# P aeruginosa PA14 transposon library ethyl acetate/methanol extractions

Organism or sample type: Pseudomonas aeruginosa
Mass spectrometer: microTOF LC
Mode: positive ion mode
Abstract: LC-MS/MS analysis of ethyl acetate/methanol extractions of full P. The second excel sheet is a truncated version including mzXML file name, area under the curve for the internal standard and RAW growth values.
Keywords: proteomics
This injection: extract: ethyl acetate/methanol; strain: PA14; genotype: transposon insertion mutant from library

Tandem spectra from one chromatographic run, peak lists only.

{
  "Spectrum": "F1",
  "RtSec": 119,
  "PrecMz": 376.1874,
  "data": [[70.0700,15],[125.0710,29],[136.0766,59],[153.0993,32],[155.0843,22],[162.0948,20],[181.0904,17],[183.0792,29],[229.1544,29],[233.1313,51],[239.1388,26],[294.1778,27],[312.1917,100],[313.1962,22]]
}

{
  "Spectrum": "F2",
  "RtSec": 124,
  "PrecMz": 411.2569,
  "data": [[110.0726,11],[116.0679,24],[171.1473,19],[213.1202,100],[214.1266,14],[215.1389,16],[221.0938,11],[241.1183,13],[255.1334,14],[268.1022,27],[275.1510,12],[304.1721,12],[337.0777,13],[355.1004,12]]
}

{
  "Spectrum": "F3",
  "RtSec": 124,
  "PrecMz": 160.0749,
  "data": [[77.0381,6],[91.0528,5],[95.0428,7],[103.9999,4],[116.0498,7],[117.0645,6],[118.0661,13],[130.0653,6],[131.0704,5],[132.0822,8],[142.0777,5],[143.0748,4],[145.0486,6],[160.0734,100]]
}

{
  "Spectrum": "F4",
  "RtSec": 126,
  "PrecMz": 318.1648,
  "data": [[70.0615,19],[84.0410,26],[116.0637,12],[120.0807,39],[129.1078,17],[130.0683,15],[160.0702,31],[199.1395,12],[217.1436,15],[227.1215,43],[233.0904,13],[244.1650,22],[255.1142,40],[300.1720,100]]
}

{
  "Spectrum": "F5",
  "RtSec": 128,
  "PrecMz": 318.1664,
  "data": [[110.0728,16],[120.0837,19],[125.0695,14],[129.1004,13],[147.1117,14],[153.0964,21],[176.1008,11],[181.0923,17],[217.1332,15],[227.1168,62],[244.1680,39],[255.1160,17],[300.1711,100],[301.1682,24]]
}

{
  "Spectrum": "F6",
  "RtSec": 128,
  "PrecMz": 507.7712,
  "data": [[110.0699,22],[155.0888,20],[182.0874,20],[217.1183,100],[235.1131,34],[249.1014,23],[266.1279,56],[314.1736,88],[328.6863,30],[339.1916,27],[345.1600,24],[346.1536,46],[363.1789,84],[474.2147,26]]
}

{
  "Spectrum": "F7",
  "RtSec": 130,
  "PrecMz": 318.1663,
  "data": [[70.0601,13],[125.0713,34],[130.0677,13],[153.1030,14],[181.0981,22],[217.1291,13],[227.1189,40],[228.1171,10],[244.1650,27],[245.1275,10],[255.1121,18],[300.1683,100],[301.1680,13],[302.1736,13]]
}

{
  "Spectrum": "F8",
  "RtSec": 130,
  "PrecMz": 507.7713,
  "data": [[110.0727,28],[155.0932,17],[208.1111,20],[217.1179,100],[235.1208,17],[237.1188,31],[246.1216,17],[266.1249,38],[267.1169,18],[314.1699,76],[345.1711,21],[346.1548,23],[363.1841,24],[474.2111,46]]
}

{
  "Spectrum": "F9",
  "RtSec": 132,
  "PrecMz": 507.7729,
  "data": [[110.0722,29],[155.0931,17],[191.0826,15],[208.1072,13],[217.1198,100],[235.1210,15],[237.1176,14],[246.1207,16],[266.1263,28],[314.1717,81],[345.1646,17],[346.1544,26],[363.1779,34],[474.2132,31]]
}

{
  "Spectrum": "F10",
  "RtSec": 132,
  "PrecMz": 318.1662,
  "data": [[102.0906,14],[120.0807,25],[130.0652,10],[136.0743,16],[147.1091,12],[153.1007,12],[181.0989,21],[203.1283,11],[227.1171,55],[244.1667,29],[255.1145,22],[283.1424,15],[300.1689,100],[301.1695,20]]
}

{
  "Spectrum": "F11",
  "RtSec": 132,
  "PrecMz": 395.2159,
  "data": [[110.0714,45],[155.0915,89],[183.1483,29],[217.1182,71],[218.1251,17],[235.1212,28],[244.1767,17],[248.1168,22],[249.0948,50],[266.1259,100],[267.1290,32],[276.1599,22],[277.1724,19],[393.2028,64]]
}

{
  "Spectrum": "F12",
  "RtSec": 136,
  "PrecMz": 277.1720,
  "data": [[70.0653,28],[84.0441,12],[86.0961,20],[98.0602,15],[130.0509,27],[147.0740,34],[151.1218,10],[169.1326,35],[181.1337,8],[183.1481,100],[197.1290,23],[211.1422,41],[227.1044,18],[244.1277,24]]
}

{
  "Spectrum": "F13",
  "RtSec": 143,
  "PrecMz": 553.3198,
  "data": [[70.0641,14],[167.0827,16],[183.1550,12],[211.1431,44],[212.0995,20],[229.1538,100],[230.1226,11],[231.1550,13],[244.1267,62],[245.1118,19],[309.1472,15],[326.2166,12],[343.1845,17],[440.2371,18]]
}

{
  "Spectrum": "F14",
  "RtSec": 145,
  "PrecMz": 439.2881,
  "data": [[86.0942,18],[116.0772,9],[166.0966,13],[167.1085,8],[183.1472,100],[195.1082,14],[211.1422,59],[212.1417,11],[213.1306,14],[229.1533,74],[277.0892,11],[326.2111,21],[352.2115,12],[422.0854,9]]
}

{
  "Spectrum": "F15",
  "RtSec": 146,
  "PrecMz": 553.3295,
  "data": [[141.0993,14],[167.0853,13],[184.1077,16],[195.0786,19],[211.1419,15],[212.1021,24],[229.1540,100],[230.1189,22],[239.1390,12],[244.1277,41],[309.1422,15],[325.1823,31],[326.1837,14],[553.3334,10]]
}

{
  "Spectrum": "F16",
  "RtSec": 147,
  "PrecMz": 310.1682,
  "data": [[70.0632,16],[84.0819,12],[104.0553,9],[120.0814,35],[129.1021,10],[130.0856,24],[147.1097,21],[181.0932,7],[217.1333,30],[218.1400,9],[226.1585,6],[244.1668,100],[245.1561,11],[300.1656,6]]
}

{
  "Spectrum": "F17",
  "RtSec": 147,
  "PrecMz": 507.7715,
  "data": [[181.0979,29],[209.0947,14],[217.1194,100],[235.1119,14],[245.1023,14],[266.1222,22],[300.1423,21],[310.1529,19],[314.1744,51],[328.1714,19],[337.1953,16],[345.1678,23],[363.1768,51],[474.2099,31]]
}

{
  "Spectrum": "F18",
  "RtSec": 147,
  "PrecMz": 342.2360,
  "data": [[71.0639,10],[95.0554,9],[117.9944,9],[130.0873,10],[152.0322,10],[179.0909,10],[180.1160,8],[183.1483,17],[197.0849,9],[205.0605,10],[229.1550,100],[244.1669,18],[295.1361,10],[325.1898,11]]
}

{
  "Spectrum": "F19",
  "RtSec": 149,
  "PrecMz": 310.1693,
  "data": [[70.0673,33],[84.0782,15],[104.0516,22],[120.0813,47],[129.1024,11],[130.0884,28],[147.1119,46],[209.1238,9],[217.1341,35],[218.1408,9],[226.1518,24],[244.1648,100],[245.1557,12],[300.1686,17]]
}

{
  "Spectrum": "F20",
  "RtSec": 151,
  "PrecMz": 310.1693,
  "data": [[70.0652,31],[84.0796,15],[101.1075,8],[104.0510,16],[120.0802,27],[129.1017,15],[130.0865,25],[147.1116,31],[209.1267,12],[217.1333,49],[226.1526,23],[244.1658,100],[245.1646,14],[300.1691,13]]
}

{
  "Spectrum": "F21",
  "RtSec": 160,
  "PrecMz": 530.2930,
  "data": [[121.0815,8],[127.0864,25],[155.0801,40],[201.1413,7],[217.1345,15],[229.1554,100],[230.1532,28],[268.1757,11],[282.1311,9],[286.1745,20],[302.1421,13],[345.6872,7],[383.2202,15],[402.7099,9]]
}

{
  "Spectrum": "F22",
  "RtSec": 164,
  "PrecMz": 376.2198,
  "data": [[116.0706,9],[120.0817,33],[156.0828,12],[177.0974,8],[181.1340,10],[183.1459,13],[189.0875,10],[201.1414,11],[219.0801,8],[229.1548,100],[233.0905,13],[241.0396,11],[247.1140,9],[296.0897,11]]
}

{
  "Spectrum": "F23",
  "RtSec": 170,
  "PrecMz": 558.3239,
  "data": [[171.1453,6],[201.1318,8],[215.1630,8],[229.1603,11],[244.1265,6],[263.1379,100],[264.1433,8],[265.1358,6],[280.0894,8],[326.2033,9],[340.2564,7],[360.1936,74],[361.1902,21],[448.9524,7]]
}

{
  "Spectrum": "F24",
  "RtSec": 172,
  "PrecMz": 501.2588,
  "data": [[70.0644,17],[120.0825,13],[136.0770,21],[155.0821,20],[183.1484,19],[213.0862,31],[217.1336,33],[230.1137,100],[233.1275,20],[245.1269,23],[252.1316,15],[301.1902,14],[337.2223,26],[501.2597,19]]
}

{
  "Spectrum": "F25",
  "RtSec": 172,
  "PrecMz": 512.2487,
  "data": [[120.0780,22],[136.0748,49],[155.0438,25],[217.1349,100],[230.1169,26],[231.1161,17],[252.1010,35],[261.1182,24],[292.1541,20],[346.3985,18],[359.2048,35],[462.2115,18],[502.2481,24],[506.2781,19]]
}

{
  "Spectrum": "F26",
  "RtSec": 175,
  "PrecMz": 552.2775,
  "data": [[141.0993,13],[160.0733,14],[183.1466,23],[211.1430,26],[229.1606,23],[251.1276,13],[317.1702,14],[324.1283,14],[342.1438,27],[438.2112,16],[439.1923,100],[440.2047,35],[507.3106,15],[552.2764,76]]
}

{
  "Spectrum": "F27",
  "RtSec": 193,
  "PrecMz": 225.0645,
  "data": [[120.0439,10],[129.0571,5],[152.0498,8],[153.0437,9],[170.0551,5],[172.0809,10],[178.0294,12],[179.0596,100],[180.0615,21],[184.0639,4],[197.0708,13],[198.0705,5],[207.0565,29],[225.0680,17]]
}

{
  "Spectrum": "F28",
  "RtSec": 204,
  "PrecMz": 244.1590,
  "data": [[147.0663,35],[159.0681,100],[162.0513,21],[172.0800,61],[175.0597,29],[176.0696,19],[179.0559,19],[183.0651,19],[184.0753,39],[185.0762,15],[186.1008,20],[210.0878,14],[212.1067,21],[228.1045,14]]
}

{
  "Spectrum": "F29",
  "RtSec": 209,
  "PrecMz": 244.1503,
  "data": [[130.0652,17],[146.0637,23],[159.0667,100],[160.0665,28],[162.0520,35],[172.0778,41],[176.0619,17],[183.0719,35],[185.0779,25],[186.0885,24],[197.0836,27],[198.0879,25],[212.1071,39],[242.1585,31]]
}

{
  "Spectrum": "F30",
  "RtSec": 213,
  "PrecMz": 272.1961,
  "data": [[130.0593,13],[146.0560,14],[156.0825,10],[157.0955,12],[159.0672,100],[160.0726,25],[172.0751,27],[173.0772,13],[175.0602,11],[184.0755,43],[185.0814,31],[198.0956,10],[256.1419,13],[270.1842,39]]
}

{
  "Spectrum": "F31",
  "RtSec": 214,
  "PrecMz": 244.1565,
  "data": [[98.0553,15],[146.0638,20],[156.0770,16],[158.0576,37],[159.0673,100],[162.0716,15],[172.0771,27],[175.0661,19],[184.0740,65],[185.0842,20],[186.0552,16],[202.0865,13],[241.7921,13],[242.1588,18]]
}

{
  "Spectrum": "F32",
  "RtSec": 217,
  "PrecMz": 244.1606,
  "data": [[146.0667,21],[159.0638,100],[160.0714,20],[168.0739,23],[172.0738,79],[173.0896,15],[174.0619,21],[175.0579,14],[184.0756,55],[185.0831,39],[186.0687,14],[226.1262,13],[228.1436,14],[242.1535,41]]
}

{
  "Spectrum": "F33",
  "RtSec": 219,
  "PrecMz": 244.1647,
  "data": [[120.0873,6],[146.0604,7],[154.8028,5],[159.0673,67],[160.0736,21],[162.0534,10],[172.0769,15],[173.0803,11],[174.0510,13],[175.0636,17],[184.0774,14],[185.0802,13],[242.1521,12],[244.1685,100]]
}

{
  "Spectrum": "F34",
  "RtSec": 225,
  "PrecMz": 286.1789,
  "data": [[159.0666,43],[160.0731,12],[162.0551,18],[172.0756,22],[174.0564,16],[175.0589,19],[184.0785,15],[185.0853,16],[186.0847,14],[198.0900,32],[199.0311,11],[199.1000,13],[270.1839,82],[286.1759,100]]
}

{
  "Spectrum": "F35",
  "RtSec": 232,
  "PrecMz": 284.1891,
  "data": [[159.0673,100],[160.0773,30],[162.0551,53],[171.0703,25],[172.0759,28],[174.0511,57],[175.0616,70],[183.0617,85],[184.0751,95],[185.0853,29],[186.0503,33],[198.0898,95],[211.1058,26],[240.1363,53]]
}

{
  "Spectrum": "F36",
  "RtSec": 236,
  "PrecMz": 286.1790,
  "data": [[158.0554,23],[159.0638,49],[160.0732,22],[173.0769,19],[175.0636,27],[183.0632,22],[184.0750,38],[186.0560,32],[198.0943,46],[199.0933,18],[212.1060,17],[216.1083,21],[270.1957,26],[286.1790,100]]
}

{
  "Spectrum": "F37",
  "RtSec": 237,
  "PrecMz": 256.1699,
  "data": [[158.0613,23],[159.0682,51],[162.0548,32],[172.0749,52],[175.0637,33],[183.0663,26],[184.0756,100],[185.0829,33],[186.0553,51],[198.0908,89],[200.0675,16],[202.0885,19],[212.1063,35],[226.1208,16]]
}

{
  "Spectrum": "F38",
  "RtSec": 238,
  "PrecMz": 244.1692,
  "data": [[130.0660,2],[158.0577,3],[159.0671,84],[160.0703,6],[168.0828,3],[172.0752,24],[173.0828,3],[175.0607,3],[184.0753,27],[185.0797,17],[186.0811,5],[198.0899,3],[242.1528,21],[244.1693,100]]
}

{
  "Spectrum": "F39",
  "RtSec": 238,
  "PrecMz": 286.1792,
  "data": [[159.0681,36],[160.0729,29],[162.0506,20],[172.0757,17],[174.0591,14],[175.0601,45],[176.0687,14],[184.0739,55],[185.0869,18],[186.0879,19],[198.0901,23],[202.0855,12],[270.1816,20],[286.1791,100]]
}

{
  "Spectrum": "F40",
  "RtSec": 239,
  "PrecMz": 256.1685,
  "data": [[146.0580,37],[158.0616,24],[159.0678,40],[162.0523,23],[172.0752,26],[175.0644,45],[183.0663,45],[184.0766,64],[185.0795,31],[186.0573,51],[187.0585,21],[198.0901,100],[212.1067,33],[256.1659,24]]
}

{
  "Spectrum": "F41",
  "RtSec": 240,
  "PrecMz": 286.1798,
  "data": [[146.0617,11],[147.0652,15],[158.0587,19],[159.0699,26],[160.0732,29],[162.0558,21],[172.0759,19],[174.0566,15],[175.0646,10],[184.0697,23],[185.0833,11],[188.0739,13],[198.0922,39],[286.1838,100]]
}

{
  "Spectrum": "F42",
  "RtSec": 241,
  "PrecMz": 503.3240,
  "data": [[153.1343,5],[186.0841,7],[212.1075,7],[244.1705,100],[245.1742,22],[258.1869,7],[259.1643,8],[260.1656,46],[261.1710,6],[274.1583,6],[295.2344,8],[409.1564,13],[429.2662,11],[458.2931,7]]
}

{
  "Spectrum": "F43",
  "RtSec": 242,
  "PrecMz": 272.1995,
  "data": [[158.0618,3],[159.0670,44],[160.0747,8],[168.0797,6],[172.0749,22],[173.0789,5],[175.0683,3],[184.0750,29],[185.0826,14],[186.0887,5],[200.1033,4],[214.1273,2],[270.1839,52],[272.2003,100]]
}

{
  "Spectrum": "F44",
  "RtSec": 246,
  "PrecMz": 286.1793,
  "data": [[158.0614,20],[159.0647,69],[160.0754,22],[162.0553,24],[172.0787,28],[175.0618,47],[176.0658,20],[184.0732,25],[185.0856,17],[186.0577,28],[188.0734,22],[198.0899,67],[284.1985,29],[286.1797,100]]
}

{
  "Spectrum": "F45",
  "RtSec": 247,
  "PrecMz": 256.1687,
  "data": [[147.0706,15],[158.0594,27],[159.0684,100],[162.0553,31],[172.0736,81],[173.0822,22],[175.0634,93],[184.0748,47],[185.0858,31],[186.0585,62],[188.0693,41],[201.0779,15],[202.0883,36],[256.1671,74]]
}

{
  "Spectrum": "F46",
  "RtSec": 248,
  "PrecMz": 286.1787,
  "data": [[146.0609,11],[158.0578,14],[159.0672,55],[162.0540,9],[172.0763,16],[175.0628,27],[184.0747,54],[186.0649,14],[198.0909,51],[200.0711,9],[212.1070,8],[226.1252,8],[284.2037,15],[286.1820,100]]
}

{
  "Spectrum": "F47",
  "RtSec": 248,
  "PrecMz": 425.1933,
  "data": [[182.9669,7],[191.0291,8],[275.9869,6],[289.0062,17],[290.0163,12],[290.9891,5],[307.0225,12],[308.0195,8],[309.0214,7],[313.0660,14],[319.0118,8],[321.6586,6],[385.2382,13],[425.1949,100]]
}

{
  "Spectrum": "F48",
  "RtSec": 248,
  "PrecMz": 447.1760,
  "data": [[125.9334,9],[143.9376,5],[183.9771,16],[184.9727,12],[212.9809,15],[240.9995,5],[274.0525,5],[280.1428,6],[289.3279,7],[335.0490,12],[368.1545,6],[375.0847,6],[444.1709,5],[447.1780,100]]
}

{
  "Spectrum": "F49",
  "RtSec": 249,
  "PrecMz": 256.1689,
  "data": [[147.0668,15],[159.0688,50],[172.0763,15],[173.0834,14],[174.0548,12],[175.0643,57],[184.0742,41],[185.0873,14],[186.0550,100],[188.0671,20],[200.0667,17],[202.0822,21],[252.9431,14],[256.1696,52]]
}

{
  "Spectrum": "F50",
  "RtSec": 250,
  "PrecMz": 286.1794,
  "data": [[158.0592,16],[159.0666,80],[160.0661,13],[162.0551,21],[172.0760,24],[175.0614,26],[184.0754,41],[185.0804,17],[198.0889,42],[199.0930,24],[212.1057,13],[270.1903,15],[284.2007,22],[286.1797,100]]
}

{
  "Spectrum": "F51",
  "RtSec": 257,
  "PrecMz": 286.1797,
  "data": [[146.0533,9],[159.0690,48],[160.0718,9],[162.0543,18],[172.0766,13],[175.0629,28],[183.0684,12],[184.0744,36],[185.0817,14],[186.0641,22],[198.0903,39],[199.0945,7],[284.1979,14],[286.1804,100]]
}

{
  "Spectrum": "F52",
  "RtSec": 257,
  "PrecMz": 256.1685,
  "data": [[146.0600,8],[159.0674,100],[160.0746,12],[168.0795,10],[172.0758,41],[173.0834,7],[174.0584,6],[175.0607,35],[184.0738,72],[185.0821,28],[186.0557,54],[188.0724,8],[200.0744,10],[256.1693,69]]
}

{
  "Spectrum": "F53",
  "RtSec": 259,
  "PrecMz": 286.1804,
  "data": [[158.0600,18],[159.0674,72],[160.0726,10],[162.0543,17],[172.0758,21],[174.0600,9],[175.0618,23],[183.0659,13],[184.0758,38],[198.0910,52],[199.0967,10],[212.1059,12],[284.1992,9],[286.1810,100]]
}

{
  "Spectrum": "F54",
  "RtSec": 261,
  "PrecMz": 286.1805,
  "data": [[158.0606,11],[159.0680,56],[162.0550,18],[172.0739,29],[175.0614,21],[183.0667,14],[184.0759,48],[185.0808,13],[186.0667,15],[188.0701,10],[198.0913,44],[199.0968,13],[284.2010,17],[286.1802,100]]
}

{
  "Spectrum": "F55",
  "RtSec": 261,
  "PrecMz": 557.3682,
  "data": [[184.0724,10],[188.1069,7],[270.1856,84],[271.1892,14],[272.2004,100],[273.2013,9],[274.1719,13],[284.1955,14],[286.1786,57],[287.1855,30],[288.1914,41],[298.2285,9],[413.0596,7],[552.4486,7]]
}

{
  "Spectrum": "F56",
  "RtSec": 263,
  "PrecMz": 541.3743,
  "data": [[175.0623,2],[185.0860,3],[232.9253,2],[270.1849,100],[271.1936,23],[272.2016,63],[273.2076,8],[274.0111,2],[286.1814,11],[347.0400,2],[388.2980,2]]
}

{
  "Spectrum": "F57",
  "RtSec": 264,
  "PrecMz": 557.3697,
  "data": [[136.0874,12],[159.0699,20],[172.0728,12],[270.1840,79],[271.1854,56],[272.2039,100],[284.2022,23],[286.1796,52],[287.1857,38],[288.1987,69],[289.2009,26],[298.2216,15],[299.2241,12],[447.2539,17]]
}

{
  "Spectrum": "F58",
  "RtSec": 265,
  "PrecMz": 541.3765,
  "data": [[159.0678,3],[187.0943,3],[198.2230,3],[270.1865,100],[271.1847,12],[272.2005,73],[273.2052,9],[274.1876,3],[492.6884,2]]
}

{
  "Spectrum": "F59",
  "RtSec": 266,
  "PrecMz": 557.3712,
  "data": [[118.0913,5],[159.0672,12],[175.0705,5],[270.1855,90],[271.1865,18],[272.1999,100],[273.2044,23],[274.1774,5],[284.2010,8],[286.1791,69],[287.1850,14],[288.1987,38],[289.2039,8],[482.0644,5]]
}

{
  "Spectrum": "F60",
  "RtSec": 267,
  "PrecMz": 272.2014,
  "data": [[130.0650,2],[158.0595,2],[159.0682,47],[160.0716,5],[168.0796,4],[172.0758,20],[173.0814,5],[175.0625,5],[184.0756,27],[185.0819,15],[186.0882,6],[198.0897,4],[270.1859,42],[272.2019,100]]
}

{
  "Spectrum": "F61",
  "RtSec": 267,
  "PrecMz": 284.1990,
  "data": [[159.0683,92],[162.0532,34],[172.0752,46],[174.0523,20],[175.0611,46],[183.0676,17],[184.0743,75],[185.0820,28],[186.0626,25],[198.0908,100],[199.0961,25],[212.1056,21],[240.1410,23],[284.1969,48]]
}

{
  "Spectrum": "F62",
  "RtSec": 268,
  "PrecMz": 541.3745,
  "data": [[270.1856,100],[271.1866,19],[272.2017,55],[273.2062,11],[288.1947,2]]
}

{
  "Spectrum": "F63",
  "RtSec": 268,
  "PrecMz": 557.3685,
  "data": [[162.0553,3],[172.0724,8],[270.1853,62],[271.1881,20],[272.1995,100],[273.1979,7],[274.8446,4],[286.1819,60],[287.1855,9],[288.1958,27],[289.1953,9],[290.2073,4],[298.2098,3],[302.8730,3]]
}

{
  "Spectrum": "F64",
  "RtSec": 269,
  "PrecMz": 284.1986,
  "data": [[146.0560,24],[159.0665,100],[160.0728,35],[162.0547,29],[172.0749,52],[174.0542,42],[175.0621,35],[183.0681,35],[184.0753,69],[186.0567,47],[188.0707,32],[198.0918,89],[202.0819,39],[284.1989,54]]
}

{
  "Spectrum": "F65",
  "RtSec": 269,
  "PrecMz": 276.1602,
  "data": [[146.0578,3],[147.0662,5],[159.0677,2],[160.0692,3],[173.0802,2],[174.0832,2],[175.0616,57],[176.0657,4],[188.0707,15],[189.0732,3],[202.0834,3],[273.2055,14],[274.1812,100],[276.1638,6]]
}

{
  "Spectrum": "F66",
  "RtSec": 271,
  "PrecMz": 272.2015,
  "data": [[159.0682,43],[160.0714,5],[168.0809,5],[172.0761,21],[173.0800,6],[175.0626,7],[184.0758,27],[185.0828,16],[186.0891,5],[188.0699,2],[198.0932,2],[199.0950,1],[270.1866,38],[272.2019,100]]
}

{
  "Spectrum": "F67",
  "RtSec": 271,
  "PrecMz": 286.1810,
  "data": [[158.0594,12],[159.0682,73],[162.0547,21],[172.0759,22],[175.0615,20],[183.0677,10],[184.0747,38],[186.0852,24],[188.0716,11],[198.0919,44],[199.0946,9],[212.1051,12],[284.2010,12],[286.1816,100]]
}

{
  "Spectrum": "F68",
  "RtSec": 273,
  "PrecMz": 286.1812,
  "data": [[158.0599,11],[159.0688,73],[160.0727,10],[162.0546,16],[172.0769,19],[175.0621,24],[183.0678,12],[184.0754,36],[185.0821,9],[186.0783,10],[188.0723,10],[198.0916,54],[284.2010,31],[286.1815,100]]
}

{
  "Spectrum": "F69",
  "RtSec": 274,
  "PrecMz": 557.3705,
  "data": [[159.0511,3],[185.0838,4],[198.0884,4],[270.1863,100],[271.1861,17],[272.2001,72],[273.2063,10],[284.1976,16],[285.2068,6],[286.1813,47],[287.1838,12],[288.1939,26],[289.2026,5],[292.1588,3]]
}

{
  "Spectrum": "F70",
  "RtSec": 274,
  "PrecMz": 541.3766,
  "data": [[184.0726,2],[270.1867,100],[271.1883,15],[272.2012,54],[273.2039,8]]
}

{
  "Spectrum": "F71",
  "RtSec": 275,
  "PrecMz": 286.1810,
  "data": [[146.0589,11],[158.0596,12],[159.0674,83],[162.0546,16],[172.0747,35],[175.0623,40],[183.0678,16],[184.0745,47],[185.0823,18],[198.0909,61],[199.0927,10],[212.1077,14],[284.2013,30],[286.1803,100]]
}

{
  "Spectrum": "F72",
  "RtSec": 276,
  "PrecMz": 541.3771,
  "data": [[270.1850,79],[271.1884,12],[272.2012,100],[273.2028,13]]
}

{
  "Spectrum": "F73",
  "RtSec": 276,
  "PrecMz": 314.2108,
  "data": [[146.0584,14],[158.0553,20],[159.0670,30],[162.0480,17],[172.0723,25],[173.0770,23],[184.0754,30],[185.0835,19],[186.0825,17],[196.0746,27],[198.0861,13],[199.0940,18],[216.1040,16],[314.2118,100]]
}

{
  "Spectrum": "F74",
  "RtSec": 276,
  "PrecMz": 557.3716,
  "data": [[162.0519,3],[184.0808,2],[270.1844,30],[271.1892,8],[272.2001,100],[273.2025,13],[284.2013,4],[285.2035,4],[286.1792,36],[287.1841,11],[288.1933,11]]
}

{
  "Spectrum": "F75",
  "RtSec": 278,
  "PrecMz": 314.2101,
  "data": [[158.0562,14],[159.0668,47],[160.0737,37],[172.0767,34],[173.0803,17],[175.0633,34],[184.0736,20],[186.0897,14],[188.0693,21],[196.0751,13],[198.0852,17],[296.2005,12],[312.1974,13],[314.2117,100]]
}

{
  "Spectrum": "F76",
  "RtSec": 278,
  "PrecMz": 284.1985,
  "data": [[146.0600,27],[159.0667,62],[172.0764,27],[174.0552,25],[175.0619,62],[183.0679,16],[184.0750,54],[185.0807,24],[186.0574,100],[188.0688,27],[198.0917,52],[199.0950,26],[200.0681,17],[284.2000,48]]
}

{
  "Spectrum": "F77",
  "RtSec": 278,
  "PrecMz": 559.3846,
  "data": [[266.2171,4],[270.1846,32],[272.2025,100],[273.2041,18],[284.2123,4],[286.1938,8],[287.1719,5],[288.1956,41],[289.1990,12],[298.2164,9],[300.2171,4],[371.1579,5],[430.7076,5],[503.2570,5]]
}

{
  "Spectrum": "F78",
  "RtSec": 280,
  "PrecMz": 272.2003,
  "data": [[147.0651,2],[159.0687,30],[160.0731,3],[168.0778,2],[172.0744,16],[173.0795,3],[175.0616,9],[184.0754,15],[185.0816,7],[186.0765,3],[188.0719,1],[198.0932,2],[270.1859,22],[272.2008,100]]
}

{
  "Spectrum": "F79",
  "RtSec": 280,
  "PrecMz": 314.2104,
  "data": [[158.0588,10],[159.0676,74],[160.0710,10],[162.0544,11],[172.0770,27],[174.0522,10],[175.0608,33],[184.0754,33],[188.0704,15],[196.0752,9],[198.0937,8],[202.0833,11],[296.1970,8],[314.2104,100]]
}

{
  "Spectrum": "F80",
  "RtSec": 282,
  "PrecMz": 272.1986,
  "data": [[131.0703,3],[146.0558,3],[158.0635,3],[159.0676,47],[160.0715,4],[172.0735,29],[173.0823,5],[175.0627,12],[184.0751,24],[185.0817,10],[186.0638,13],[200.0730,2],[270.1858,29],[272.1996,100]]
}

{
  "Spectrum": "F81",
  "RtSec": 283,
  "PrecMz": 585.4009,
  "data": [[159.0668,9],[195.0228,3],[263.1157,4],[267.0802,3],[272.2048,4],[286.2244,5],[287.1958,3],[288.1935,39],[289.1945,5],[296.2010,17],[297.2138,3],[298.2167,100],[299.2179,33],[300.1970,7]]
}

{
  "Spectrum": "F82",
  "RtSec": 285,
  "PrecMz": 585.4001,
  "data": [[133.0990,5],[163.0623,5],[174.0841,4],[227.1009,4],[272.1939,7],[287.2164,6],[288.1935,48],[289.1995,9],[296.2024,14],[298.2162,100],[299.2178,16],[300.1980,6],[302.2080,5],[314.2044,11]]
}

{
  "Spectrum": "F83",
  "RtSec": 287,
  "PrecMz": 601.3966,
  "data": [[159.0824,5],[172.0717,4],[175.0634,7],[182.9491,4],[189.1040,5],[216.0867,4],[288.1952,19],[298.2197,6],[299.2072,4],[312.1872,31],[313.1859,5],[314.2098,100],[315.2099,22],[419.1819,5]]
}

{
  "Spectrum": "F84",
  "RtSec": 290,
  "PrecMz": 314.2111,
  "data": [[158.0593,12],[159.0677,54],[162.0571,9],[172.0763,31],[174.0518,10],[175.0640,24],[184.0756,25],[185.0849,11],[188.0696,22],[198.0901,16],[210.0884,10],[216.1014,9],[312.2227,11],[314.2114,100]]
}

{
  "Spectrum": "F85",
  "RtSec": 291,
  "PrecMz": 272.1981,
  "data": [[105.0687,10],[159.0666,33],[162.0634,10],[172.0724,30],[174.0565,6],[175.0602,22],[184.0745,21],[185.0795,17],[186.0643,24],[188.0718,13],[198.0882,7],[202.0824,6],[270.1825,73],[272.1949,100]]
}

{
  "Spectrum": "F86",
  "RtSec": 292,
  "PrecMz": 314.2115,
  "data": [[158.0590,9],[159.0676,37],[160.0704,10],[162.0561,10],[172.0747,35],[174.0551,9],[175.0649,15],[176.0713,7],[184.0756,13],[188.0701,9],[198.0917,8],[296.2021,8],[312.2257,13],[314.2109,100]]
}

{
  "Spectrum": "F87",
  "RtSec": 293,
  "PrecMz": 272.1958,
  "data": [[130.0653,7],[138.9573,8],[146.0560,9],[159.0688,16],[168.0823,8],[172.0767,14],[173.0855,15],[175.0592,23],[184.0760,28],[185.0789,8],[198.0881,9],[263.1677,11],[270.1831,33],[272.1978,100]]
}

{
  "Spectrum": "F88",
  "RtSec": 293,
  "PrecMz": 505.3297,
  "data": [[70.0733,6],[83.0853,7],[85.0195,4],[87.0294,4],[93.0648,4],[97.0605,7],[107.0878,7],[135.1153,24],[153.1269,100],[154.1264,7],[166.0885,5],[171.1362,46],[172.1405,6],[201.1229,4]]
}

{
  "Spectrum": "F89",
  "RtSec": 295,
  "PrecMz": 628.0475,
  "data": [[133.0921,4],[172.0805,7],[175.0953,4],[188.1065,6],[202.0820,4],[228.1916,6],[232.2536,4],[288.2012,5],[312.2407,5],[314.2126,100],[315.2117,18],[625.3857,9],[626.4070,12],[628.0494,9]]
}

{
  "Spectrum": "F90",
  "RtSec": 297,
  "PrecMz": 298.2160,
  "data": [[145.0536,2],[159.0677,26],[160.0716,6],[172.0755,23],[173.0793,7],[183.0657,2],[184.0743,23],[185.0831,9],[186.0883,6],[198.0897,4],[199.0955,3],[225.1121,2],[296.2004,9],[298.2176,100]]
}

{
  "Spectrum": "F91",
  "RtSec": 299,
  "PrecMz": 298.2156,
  "data": [[159.0682,38],[160.0710,3],[168.0766,3],[172.0762,16],[173.0806,4],[174.0543,2],[184.0764,24],[185.0818,18],[186.0896,9],[198.0915,5],[200.1050,2],[210.0929,3],[296.2030,7],[298.2177,100]]
}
